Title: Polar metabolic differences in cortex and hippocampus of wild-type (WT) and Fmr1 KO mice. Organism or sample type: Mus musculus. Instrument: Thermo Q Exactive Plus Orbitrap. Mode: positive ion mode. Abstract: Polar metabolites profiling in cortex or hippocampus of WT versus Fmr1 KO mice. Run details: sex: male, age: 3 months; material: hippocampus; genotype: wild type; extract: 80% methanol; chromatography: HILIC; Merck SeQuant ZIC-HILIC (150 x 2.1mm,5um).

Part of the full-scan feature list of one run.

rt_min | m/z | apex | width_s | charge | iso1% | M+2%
0.24 | 158.096 | 5.0e6 | 9 | 1 | 12 | -
0.24 | 144.982 | 4.6e6 | 9 | 1 | 5 | 45
0.24 | 279.093 | 6.2e5 | 9 | - | - | -
0.24 | 103.956 | 6.0e5 | 9 | - | - | -
0.32 | 74.097 | 5.7e6 | 29 | - | - | -
0.44 | 88.076 | 3.2e6 | 6 | - | - | -
0.56 | 103.956 | 6.6e5 | 10 | - | - | -
0.61 | 171.149 | 6.5e6 | 6 | - | - | -
0.61 | 98.985 | 1.1e6 | 28 | - | - | -
0.63 | 155.154 | 3.3e6 | 26 | 1 | 10 | -
0.63 | 104.107 | 2.7e6 | 6 | 1 | 6 | -
0.63 | 146.980 | 2.4e6 | 10 | - | - | -
0.63 | 185.111 | 8.2e5 | 37 | - | - | -
0.63 | 168.069 | 7.1e5 | 7 | - | - | -
0.66 | 158.096 | 4.4e6 | 22 | - | - | -
0.78 | 215.154 | 1.9e6 | 38 | 1 | 15 | -
0.78 | 86.097 | 1.2e6 | 16 | 1 | 5 | -
0.83 | 98.984 | 1.1e6 | 20 | - | - | -
0.93 | 144.982 | 9.1e6 | 12 | 1 | 5 | 44
0.93 | 103.956 | 9.7e5 | 10 | - | - | -
0.95 | 158.096 | 3.9e6 | 9 | - | - | -
0.95 | 111.092 | 6.4e5 | 58 | - | - | -
0.98 | 88.076 | 3.8e6 | 35 | - | - | -
0.98 | 123.055 | 1.7e6 | 50 | - | - | -
1.15 | 98.985 | 1.1e6 | 33 | - | - | -
1.19 | 158.096 | 4.6e6 | 10 | - | - | -
1.19 | 146.980 | 1.9e6 | 6 | - | - | -
1.32 | 130.159 | 8.1e6 | 41 | 1 | 8 | -
1.32 | 158.096 | 2.2e6 | 16 | - | - | -
1.39 | 726.587 | 7.3e5 | 10 | 1 | 38 | -
1.39 | 876.559 | 7.0e5 | 12 | 1 | 50 | 16
1.41 | 836.543 | 1.0e7 | 12 | 1 | 51 | 17
1.41 | 627.534 | 7.6e6 | 12 | 1 | 45 | 11
1.41 | 904.590 | 2.5e6 | 12 | 1 | 48 | 18
1.41 | 599.503 | 2.5e6 | 12 | 1 | 41 | 10
1.41 | 625.519 | 1.4e6 | 12 | 1 | 50 | -
1.41 | 577.519 | 1.3e6 | 10 | 1 | 43 | 9
1.41 | 728.603 | 8.9e5 | 24 | 1 | 42 | 11
1.41 | 744.598 | 5.9e5 | 10 | 1 | 50 | -
1.44 | 663.453 | 9.1e6 | 10 | 1 | 45 | 11
1.44 | 485.289 | 6.3e6 | 12 | 1 | 30 | 6
1.44 | 502.316 | 4.6e6 | 10 | 1 | 34 | 8
1.44 | 680.480 | 2.2e6 | 10 | 1 | 47 | 12
1.44 | 790.558 | 2.2e6 | 14 | 1 | 47 | 23
1.44 | 788.543 | 1.7e6 | 13 | 1 | 49 | -
1.44 | 762.527 | 1.6e6 | 10 | 1 | 47 | 14
1.44 | 887.563 | 1.5e6 | 12 | 1 | 53 | 15
1.44 | 812.543 | 1.5e6 | 12 | 1 | 52 | -
1.44 | 530.347 | 1.3e6 | 10 | 1 | 38 | 7
1.44 | 708.511 | 7.2e5 | 10 | 1 | 44 | 13
1.44 | 133.101 | 6.6e5 | 12 | 1 | 15 | -
1.44 | 840.575 | 6.1e5 | 12 | 1 | 57 | 18
1.44 | 337.201 | 5.8e5 | 10 | 1 | 24 | -
1.46 | 312.326 | 8.3e5 | 20 | 1 | 25 | -
1.46 | 338.341 | 7.0e5 | 22 | 1 | 26 | -
1.46 | 806.570 | 6.1e5 | 12 | 1 | 51 | -
1.48 | 782.569 | 1.4e6 | 11 | 1 | 46 | 18
1.48 | 810.600 | 8.1e5 | 13 | 1 | 47 | 16
1.48 | 732.554 | 8.1e5 | 14 | 1 | 47 | -
1.48 | 505.411 | 5.9e5 | 12 | 1 | 34 | -
1.48 | 284.295 | 5.8e5 | 32 | 1 | 18 | -
1.51 | 734.569 | 4.2e6 | 24 | 1 | 46 | 12
1.53 | 760.584 | 4.7e6 | 20 | 1 | 45 | 17
1.53 | 366.139 | 4.4e6 | 24 | - | - | -
1.53 | 449.348 | 1.0e6 | 10 | 1 | 24 | -
1.56 | 731.605 | 2.4e6 | 34 | 1 | 43 | 12
1.58 | 393.285 | 5.5e6 | 24 | 1 | 22 | 3
1.58 | 376.259 | 4.3e6 | 24 | 1 | 21 | 3
1.63 | 657.234 | 1.5e7 | 11 | 1 | 28 | 7
1.63 | 548.540 | 1.1e6 | 17 | 1 | 43 | 8
1.63 | 73.026 | 8.2e5 | 11 | - | - | -
1.63 | 566.550 | 7.6e5 | 14 | 1 | 40 | 10
1.63 | 454.155 | 5.9e5 | 13 | 1 | 17 | -
1.70 | 919.492 | 2.1e6 | 19 | 2 | 101 | -
1.70 | 367.143 | 7.2e5 | 23 | - | - | -
1.72 | 583.324 | 5.8e5 | 33 | 1 | 30 | -
1.72 | 263.200 | 5.8e5 | 14 | 1 | 20 | -
1.75 | 258.243 | 6.6e6 | 23 | 1 | 17 | 2
1.75 | 524.371 | 1.1e6 | 34 | 1 | 29 | 6
1.80 | 370.258 | 1.8e6 | 13 | 1 | 21 | -
1.80 | 317.211 | 1.0e6 | 14 | 1 | 22 | -
1.80 | 292.202 | 9.9e5 | 17 | 1 | 19 | -
1.80 | 228.232 | 8.6e5 | 24 | 1 | 14 | -
1.80 | 522.355 | 7.5e5 | 30 | 1 | 30 | -
1.80 | 113.060 | 6.5e5 | 22 | - | - | -
1.82 | 496.340 | 6.9e6 | 24 | 1 | 27 | -
1.82 | 255.159 | 1.4e6 | 10 | 1 | 15 | -
1.82 | 335.221 | 1.3e6 | 20 | 1 | 21 | -
1.84 | 172.115 | 7.4e5 | 13 | - | - | -
1.84 | 200.201 | 6.4e5 | 20 | 1 | 17 | -
1.87 | 233.117 | 1.3e6 | 10 | 1 | 14 | -
1.87 | 251.128 | 9.9e5 | 12 | 1 | 14 | -
1.89 | 163.112 | 8.8e5 | 17 | 1 | 13 | -
1.92 | 290.269 | 3.6e6 | 17 | 1 | 16 | -
1.92 | 144.982 | 2.8e6 | 6 | - | - | -
1.92 | 158.096 | 1.8e6 | 7 | 1 | 12 | -
1.92 | 146.980 | 1.2e6 | 6 | - | - | -
1.92 | 123.081 | 1.2e6 | 19 | 1 | 13 | -
1.94 | 97.065 | 5.8e5 | 17 | - | - | -
1.99 | 226.180 | 4.9e6 | 9 | 1 | 13 | -
1.99 | 244.191 | 1.9e6 | 9 | 1 | 12 | -
2.01 | 353.232 | 5.8e5 | 9 | - | - | -
2.04 | 453.343 | 8.5e5 | 9 | 1 | 31 | -
2.06 | 274.092 | 6.9e6 | 9 | 1 | 12 | 1
2.06 | 292.103 | 2.8e6 | 9 | 1 | 10 | -
2.06 | 239.139 | 2.2e6 | 9 | 1 | 13 | -
2.06 | 548.540 | 1.4e6 | 7 | 1 | 33 | 7
2.06 | 948.330 | 1.2e6 | 10 | 1 | 35 | 11
2.06 | 239.149 | 9.9e5 | 7 | - | - | -
2.06 | 340.259 | 9.6e5 | 9 | 1 | 21 | -
2.06 | 566.551 | 9.3e5 | 9 | 1 | 41 | -
2.06 | 121.029 | 9.1e5 | 9 | - | - | -
2.06 | 198.149 | 7.4e5 | 7 | - | - | -
2.06 | 275.142 | 6.1e5 | 4 | - | - | -
2.18 | 195.123 | 1.0e6 | 22 | 1 | 9 | -
2.20 | 171.113 | 2.6e6 | 9 | - | - | -
2.20 | 213.098 | 1.2e6 | 45 | 1 | 11 | -
2.25 | 104.071 | 1.2e6 | 67 | - | - | -
2.28 | 118.086 | 5.9e6 | 28 | - | - | -
2.28 | 113.108 | 1.5e6 | 13 | - | - | -
2.33 | 114.092 | 1.8e6 | 23 | 1 | 7 | -
2.37 | 171.149 | 4.3e6 | 61 | - | - | -
2.37 | 113.108 | 1.5e6 | 13 | - | - | -
2.40 | 123.055 | 1.2e6 | 22 | - | - | -
2.50 | 74.097 | 3.2e6 | 29 | - | - | -
2.62 | 144.982 | 7.1e6 | 6 | 1 | 4 | 47
2.62 | 74.097 | 5.6e6 | 15 | - | - | -
2.62 | 158.096 | 4.5e6 | 6 | - | - | -
2.62 | 113.108 | 1.6e6 | 10 | - | - | -
2.62 | 104.107 | 1.2e6 | 9 | - | - | -
2.62 | 86.097 | 9.2e5 | 16 | - | - | -
2.62 | 194.085 | 8.6e5 | 13 | 1 | 10 | -
2.62 | 103.956 | 8.4e5 | 6 | - | - | -
2.67 | 206.139 | 9.4e5 | 32 | - | - | -
2.71 | 123.055 | 6.8e7 | 6 | - | - | -
2.71 | 298.097 | 5.9e5 | 32 | - | - | -
2.76 | 113.108 | 1.9e6 | 6 | - | - | -
2.76 | 80.050 | 1.2e6 | 7 | - | - | -
2.76 | 100.112 | 6.0e5 | 72 | - | - | -
2.79 | 144.982 | 1.8e7 | 4 | - | - | -
2.79 | 171.149 | 9.6e6 | 25 | 1 | 11 | -
2.79 | 146.980 | 8.5e6 | 4 | - | - | -
2.79 | 155.154 | 4.0e6 | 9 | 1 | 10 | -
2.79 | 157.079 | 3.8e6 | 6 | 1 | 8 | -
2.79 | 88.076 | 3.4e6 | 19 | - | - | -
2.79 | 199.180 | 3.3e6 | 9 | 1 | 10 | -
2.79 | 215.154 | 2.8e6 | 7 | 1 | 16 | -
2.79 | 111.092 | 2.5e6 | 7 | 1 | 7 | -
2.79 | 530.529 | 2.5e6 | 6 | 1 | 43 | -
2.79 | 104.107 | 2.3e6 | 6 | 1 | 5 | -
2.79 | 103.956 | 2.2e6 | 7 | - | - | -
2.79 | 185.111 | 1.6e6 | 6 | - | - | -
2.79 | 168.069 | 1.6e6 | 9 | - | - | -
2.79 | 279.093 | 1.2e6 | 6 | 1 | 19 | -
2.79 | 172.112 | 1.2e6 | 6 | - | - | -
2.79 | 105.954 | 1.1e6 | 9 | - | - | -
2.79 | 159.100 | 1.1e6 | 6 | - | - | -
2.79 | 548.540 | 9.3e5 | 6 | 1 | 40 | -
2.79 | 158.154 | 8.5e5 | 305 | 1 | 10 | -
2.79 | 278.038 | 8.2e5 | 9 | - | - | -
2.79 | 264.268 | 7.8e5 | 10 | - | - | -
2.79 | 136.062 | 6.9e5 | 16 | - | - | -
2.79 | 435.167 | 6.8e5 | 7 | - | - | -
2.79 | 224.914 | 6.6e5 | 7 | - | - | -
2.83 | 123.050 | 3.0e6 | 20 | - | - | -
2.86 | 88.076 | 3.0e6 | 16 | - | - | -
2.88 | 96.045 | 6.6e5 | 12 | 1 | 9 | -
2.91 | 123.061 | 1.9e6 | 22 | - | - | -
2.91 | 123.062 | 1.2e6 | 22 | - | - | -
2.91 | 123.041 | 6.6e5 | 6 | - | - | -
2.95 | 123.049 | 8.6e5 | 22 | - | - | -
2.98 | 123.069 | 1.1e6 | 10 | - | - | -
2.98 | 284.331 | 6.9e5 | 87 | - | - | -
3.00 | 113.108 | 1.5e6 | 14 | - | - | -
3.03 | 123.055 | 4.6e8 | 16 | 1 | 0 | -
3.03 | 96.045 | 7.4e5 | 17 | - | - | -
3.03 | 119.060 | 6.3e5 | 22 | - | - | -
3.05 | 124.059 | 3.1e7 | 23 | 1 | 3 | -
3.05 | 80.050 | 3.3e6 | 11 | 1 | 7 | -
3.05 | 146.980 | 1.8e6 | 9 | - | - | -
3.05 | 157.079 | 9.7e5 | 7 | - | - | -
3.10 | 123.042 | 8.3e5 | 13 | - | - | -
3.10 | 123.066 | 6.1e5 | 17 | - | - | -
3.12 | 178.123 | 4.7e6 | 61 | - | - | -
3.12 | 158.096 | 3.9e6 | 6 | - | - | -
3.12 | 104.107 | 1.3e6 | 6 | - | - | -
3.15 | 185.111 | 7.0e5 | 10 | - | - | -
3.17 | 246.170 | 1.8e6 | 53 | 1 | 15 | -
3.17 | 530.529 | 1.6e6 | 6 | 1 | 46 | -
3.17 | 264.268 | 7.7e5 | 6 | - | - | -
3.17 | 548.539 | 5.9e5 | 6 | - | - | -
3.19 | 153.066 | 9.7e5 | 29 | - | - | -
3.22 | 158.096 | 4.4e6 | 9 | - | - | -
3.27 | 250.093 | 1.2e6 | 22 | 1 | 12 | -
3.29 | 144.982 | 5.6e6 | 6 | 1 | 4 | 47
3.29 | 155.154 | 3.1e6 | 6 | 1 | 10 | -
3.29 | 111.092 | 3.0e6 | 7 | 1 | 6 | -
3.29 | 113.108 | 2.0e6 | 19 | - | - | -
3.29 | 215.154 | 1.6e6 | 6 | 1 | 14 | -
3.29 | 104.107 | 1.6e6 | 6 | - | - | -
3.29 | 139.123 | 1.0e6 | 38 | - | - | -
3.29 | 159.100 | 5.8e5 | 19 | - | - | -
3.29 | 103.956 | 5.8e5 | 6 | - | - | -
3.31 | 149.023 | 1.1e6 | 283 | - | - | -
3.34 | 104.071 | 9.7e5 | 12 | - | - | -
3.39 | 113.108 | 1.9e6 | 20 | - | - | -
3.41 | 111.092 | 1.1e6 | 17 | - | - | -
3.44 | 86.097 | 7.2e5 | 28 | - | - | -
3.51 | 116.071 | 6.0e5 | 30 | 1 | 5 | -
3.63 | 104.107 | 1.1e6 | 6 | - | - | -
3.70 | 144.982 | 5.9e6 | 6 | - | - | -
3.70 | 146.980 | 2.4e6 | 7 | 1 | 3 | -
3.70 | 114.092 | 6.8e5 | 14 | - | - | -
3.70 | 103.956 | 6.4e5 | 10 | - | - | -
3.73 | 171.149 | 5.4e6 | 36 | - | - | -
3.73 | 88.076 | 3.4e6 | 64 | - | - | -
3.73 | 111.092 | 1.1e6 | 10 | - | - | -
3.75 | 271.074 | 1.3e6 | 39 | - | - | -
3.80 | 74.097 | 4.5e6 | 43 | - | - | -
3.82 | 139.123 | 7.7e5 | 13 | - | - | -
3.85 | 232.154 | 8.4e6 | 48 | 1 | 13 | -
3.85 | 150.055 | 5.8e5 | 23 | - | - | -
3.89 | 111.092 | 9.4e5 | 6 | - | - | -
3.89 | 130.159 | 8.3e5 | 6 | - | - | -
4.04 | 113.108 | 2.3e6 | 30 | - | - | -
4.04 | 268.089 | 1.5e6 | 30 | - | - | -
4.04 | 294.100 | 6.1e5 | 30 | - | - | -
4.06 | 144.982 | 1.1e6 | 6 | - | - | -
4.06 | 146.980 | 6.1e5 | 6 | - | - | -
4.09 | 268.084 | 6.2e5 | 24 | - | - | -
4.11 | 123.055 | 2.8e6 | 12 | - | - | -
4.11 | 479.192 | 1.6e6 | 37 | 1 | 26 | 4
4.11 | 268.116 | 9.9e5 | 35 | 1 | 15 | -
4.11 | 272.096 | 6.0e5 | 20 | 2 | 21 | -
4.16 | 268.104 | 2.0e8 | 30 | 1 | 11 | 1
4.16 | 372.077 | 8.1e5 | 37 | 1 | 13 | -
4.18 | 144.982 | 7.3e6 | 6 | - | - | -
4.18 | 171.149 | 6.7e6 | 26 | - | - | -
4.18 | 158.096 | 5.2e6 | 6 | 1 | 11 | -
4.18 | 111.092 | 3.3e6 | 6 | 1 | 6 | -
4.18 | 155.154 | 3.2e6 | 6 | 1 | 12 | -
4.18 | 269.101 | 2.8e6 | 32 | - | - | -
4.18 | 157.079 | 2.8e6 | 6 | - | - | -
4.18 | 215.154 | 2.6e6 | 6 | 1 | 16 | -
4.18 | 104.107 | 1.5e6 | 6 | - | - | -
4.18 | 530.530 | 1.4e6 | 12 | - | - | -
4.18 | 185.111 | 1.3e6 | 6 | - | - | -
4.18 | 139.123 | 1.1e6 | 17 | - | - | -
4.18 | 279.093 | 1.1e6 | 6 | - | - | -
4.18 | 194.085 | 9.2e5 | 6 | - | - | -
4.18 | 103.956 | 9.1e5 | 10 | - | - | -
4.18 | 168.069 | 8.4e5 | 7 | - | - | -
4.18 | 172.112 | 7.1e5 | 9 | - | - | -
4.33 | 179.126 | 1.4e6 | 59 | 1 | 6 | -
4.35 | 123.055 | 2.7e6 | 9 | - | - | -
4.35 | 113.108 | 2.6e6 | 29 | - | - | -
4.40 | 178.123 | 1.2e7 | 63 | - | - | -
4.40 | 74.097 | 3.3e6 | 10 | - | - | -
4.40 | 139.123 | 1.1e6 | 13 | - | - | -
4.40 | 130.159 | 1.0e6 | 39 | - | - | -
4.45 | 136.062 | 2.7e7 | 40 | 1 | 6 | -
4.45 | 123.055 | 2.8e6 | 16 | - | - | -
4.45 | 115.070 | 6.5e5 | 9 | - | - | -
4.47 | 137.065 | 1.5e6 | 39 | 1 | 3 | -
4.47 | 202.107 | 1.1e6 | 39 | 1 | 11 | -
4.49 | 98.985 | 1.0e6 | 29 | - | - | -
4.52 | 220.118 | 2.4e7 | 38 | 1 | 11 | 1
4.52 | 74.097 | 3.4e6 | 12 | - | - | -
4.54 | 242.100 | 9.9e5 | 25 | 1 | 11 | -
4.54 | 114.092 | 6.7e5 | 59 | - | - | -
4.57 | 171.149 | 5.7e6 | 52 | - | - | -
4.57 | 158.096 | 4.9e6 | 6 | 1 | 11 | -
4.57 | 111.092 | 2.9e6 | 12 | 1 | 7 | -
4.57 | 157.079 | 2.8e6 | 6 | - | - | -
4.57 | 155.154 | 2.6e6 | 10 | 1 | 9 | -
4.57 | 144.982 | 2.6e6 | 6 | 1 | 5 | 46
4.57 | 215.154 | 2.0e6 | 6 | 1 | 14 | -
4.57 | 104.107 | 1.2e6 | 9 | - | - | -
4.57 | 185.111 | 1.1e6 | 6 | 1 | 8 | -
4.57 | 279.093 | 6.9e5 | 6 | 1 | 24 | -
4.57 | 530.529 | 6.3e5 | 6 | - | - | -
4.61 | 218.139 | 1.2e7 | 33 | 1 | 11 | 1
4.61 | 104.071 | 1.1e6 | 10 | - | - | -
4.64 | 114.066 | 3.5e7 | 20 | 1 | 4 | -
4.66 | 166.072 | 7.4e5 | 20 | - | - | -
4.69 | 103.055 | 1.1e6 | 9 | - | - | -
4.69 | 171.076 | 6.1e5 | 35 | - | - | -
4.73 | 74.097 | 4.1e6 | 9 | - | - | -
4.73 | 113.035 | 1.4e6 | 9 | - | - | -
4.76 | 241.154 | 3.5e6 | 38 | 1 | 13 | -
4.76 | 123.055 | 2.4e6 | 13 | - | - | -
4.76 | 111.092 | 1.8e6 | 9 | - | - | -
4.76 | 144.982 | 1.1e6 | 6 | - | - | -
4.76 | 98.985 | 1.0e6 | 53 | - | - | -
4.76 | 86.097 | 5.8e5 | 13 | - | - | -
4.81 | 120.081 | 2.5e7 | 17 | 1 | 9 | -
4.81 | 166.086 | 2.4e7 | 17 | 1 | 10 | -
4.81 | 158.118 | 2.2e6 | 19 | 1 | 9 | -
4.81 | 118.065 | 6.7e5 | 19 | 1 | 10 | 9
4.83 | 212.095 | 2.0e7 | 121 | 1 | 7 | 5
4.83 | 113.035 | 2.4e6 | 16 | - | - | -
4.83 | 158.081 | 2.2e6 | 19 | - | - | -
4.83 | 103.055 | 2.1e6 | 13 | 1 | 8 | -
4.86 | 229.155 | 1.2e6 | 32 | 1 | 11 | -
4.86 | 159.028 | 7.4e5 | 6 | - | - | -
4.88 | 234.077 | 3.0e6 | 20 | - | - | -
4.88 | 171.113 | 2.1e6 | 267 | - | - | -
4.88 | 111.092 | 1.2e6 | 9 | - | - | -
4.88 | 250.051 | 1.0e6 | 29 | 1 | 8 | -
4.88 | 72.081 | 6.6e5 | 27 | - | - | -
4.90 | 74.097 | 3.5e6 | 16 | - | - | -
4.90 | 88.076 | 3.4e6 | 56 | - | - | -
4.90 | 132.102 | 6.9e5 | 6 | - | - | -
4.93 | 112.051 | 1.7e6 | 13 | - | - | -
4.95 | 138.049 | 5.0e6 | 7 | - | - | -
4.95 | 141.066 | 4.3e6 | 32 | 1 | 8 | -
4.95 | 123.055 | 2.4e6 | 9 | - | - | -
4.95 | 104.071 | 1.4e6 | 32 | 1 | 6 | -
4.95 | 86.097 | 7.5e5 | 7 | - | - | -
4.98 | 180.032 | 4.1e6 | 20 | - | - | -
4.98 | 95.061 | 1.1e6 | 35 | 1 | 6 | -
5.00 | 138.043 | 1.7e6 | 7 | - | - | -
5.02 | 88.076 | 3.4e6 | 49 | - | - | -
5.02 | 113.108 | 2.7e6 | 27 | - | - | -
5.05 | 123.055 | 2.3e6 | 9 | - | - | -
5.05 | 144.102 | 2.0e6 | 9 | - | - | -
5.07 | 119.035 | 6.1e5 | 9 | - | - | -
5.10 | 137.040 | 1.2e6 | 17 | - | - | -
5.12 | 112.051 | 2.7e6 | 12 | 1 | 6 | -
5.12 | 144.982 | 6.9e5 | 6 | - | - | -
5.14 | 144.102 | 3.7e6 | 6 | - | - | -
5.17 | 137.046 | 2.1e8 | 22 | 1 | 6 | -
5.17 | 74.097 | 3.1e6 | 10 | - | - | -
5.17 | 148.097 | 9.6e5 | 26 | 1 | 9 | -
5.19 | 138.043 | 3.2e6 | 11 | 1 | 6 | -
5.22 | 113.108 | 3.0e6 | 31 | - | - | -
5.22 | 262.165 | 2.8e6 | 33 | 1 | 15 | -
5.22 | 123.055 | 2.3e6 | 16 | - | - | -
5.22 | 182.104 | 2.3e6 | 22 | 1 | 8 | -
5.22 | 175.002 | 1.8e6 | 23 | - | - | -
5.22 | 85.029 | 8.5e5 | 6 | - | - | -
5.22 | 146.980 | 8.0e5 | 7 | - | - | -
5.22 | 119.035 | 7.5e5 | 13 | - | - | -
5.22 | 110.035 | 6.8e5 | 21 | - | - | -
5.24 | 159.028 | 9.0e6 | 24 | 1 | 6 | -
5.24 | 112.051 | 2.2e6 | 11 | - | - | -
5.24 | 295.066 | 1.9e6 | 20 | - | - | -
5.24 | 137.041 | 1.5e6 | 19 | - | - | -
5.29 | 268.140 | 8.7e5 | 19 | 1 | 13 | -
5.31 | 132.102 | 8.7e6 | 21 | 1 | 6 | -
5.33 | 144.102 | 4.9e6 | 19 | 1 | 8 | -
5.33 | 86.097 | 4.3e6 | 20 | 1 | 6 | -
5.36 | 74.097 | 3.6e6 | 17 | - | - | -
5.36 | 111.092 | 1.7e6 | 27 | - | - | -
5.41 | 85.029 | 1.5e6 | 11 | - | - | -
5.41 | 145.049 | 6.4e5 | 16 | 1 | 8 | -
5.45 | 427.108 | 1.1e6 | 14 | 1 | 20 | -
5.48 | 204.113 | 1.4e6 | 23 | 1 | 8 | -
5.48 | 204.131 | 8.5e5 | 30 | - | - | -
5.50 | 86.097 | 2.2e6 | 11 | - | - | -
5.52 | 204.123 | 1.9e8 | 27 | 1 | 10 | 1
5.52 | 171.149 | 5.0e6 | 23 | - | - | -
5.52 | 157.079 | 2.7e6 | 6 | 1 | 7 | -
5.52 | 178.123 | 2.7e6 | 78 | - | - | -
5.52 | 144.982 | 2.2e6 | 6 | - | - | -
5.52 | 158.096 | 2.1e6 | 6 | - | - | -
5.52 | 215.154 | 1.9e6 | 6 | - | - | -
5.52 | 139.123 | 1.9e6 | 130 | - | - | -
5.52 | 85.029 | 1.6e6 | 9 | 1 | 6 | -
5.52 | 185.110 | 1.2e6 | 6 | 1 | 12 | -
5.52 | 279.093 | 6.7e5 | 6 | - | - | -
5.55 | 162.076 | 3.0e6 | 31 | 1 | 6 | -
5.55 | 145.049 | 7.5e5 | 13 | - | - | -
5.57 | 204.115 | 1.5e6 | 13 | 1 | 7 | -
5.64 | 74.097 | 6.1e6 | 6 | 1 | 6 | -
5.64 | 86.097 | 5.3e6 | 17 | - | - | -
5.64 | 111.092 | 5.1e6 | 6 | 1 | 6 | -
5.64 | 155.154 | 4.4e6 | 6 | 1 | 9 | -
5.64 | 157.079 | 4.0e6 | 9 | - | - | -
5.64 | 104.107 | 3.4e6 | 6 | - | - | -
5.64 | 158.096 | 2.9e6 | 6 | 1 | 15 | 2
5.64 | 215.154 | 2.3e6 | 6 | 1 | 16 | -
5.64 | 185.111 | 1.7e6 | 9 | - | - | -
5.64 | 104.071 | 9.7e5 | 20 | - | - | -
5.64 | 146.980 | 8.3e5 | 6 | - | - | -
5.67 | 138.049 | 8.9e6 | 14 | - | - | -
5.67 | 119.086 | 5.9e5 | 53 | - | - | -
5.69 | 559.150 | 7.8e6 | 26 | 1 | 25 | -
5.69 | 133.032 | 3.1e6 | 7 | - | - | -
5.69 | 130.050 | 3.0e6 | 11 | - | - | -
5.69 | 219.097 | 1.8e6 | 16 | 1 | 10 | -
5.72 | 118.086 | 8.3e7 | 23 | 1 | 4 | -
5.72 | 269.088 | 1.9e7 | 23 | - | - | -
5.72 | 113.108 | 3.2e6 | 14 | - | - | -
5.72 | 537.168 | 2.4e6 | 17 | 1 | 25 | 5
5.72 | 98.985 | 1.0e6 | 71 | - | - | -
5.72 | 119.035 | 6.4e5 | 22 | - | - | -
5.74 | 137.046 | 1.8e8 | 22 | 1 | 6 | -
5.74 | 138.043 | 2.6e6 | 13 | 1 | 6 | -
5.76 | 123.055 | 2.4e6 | 23 | - | - | -
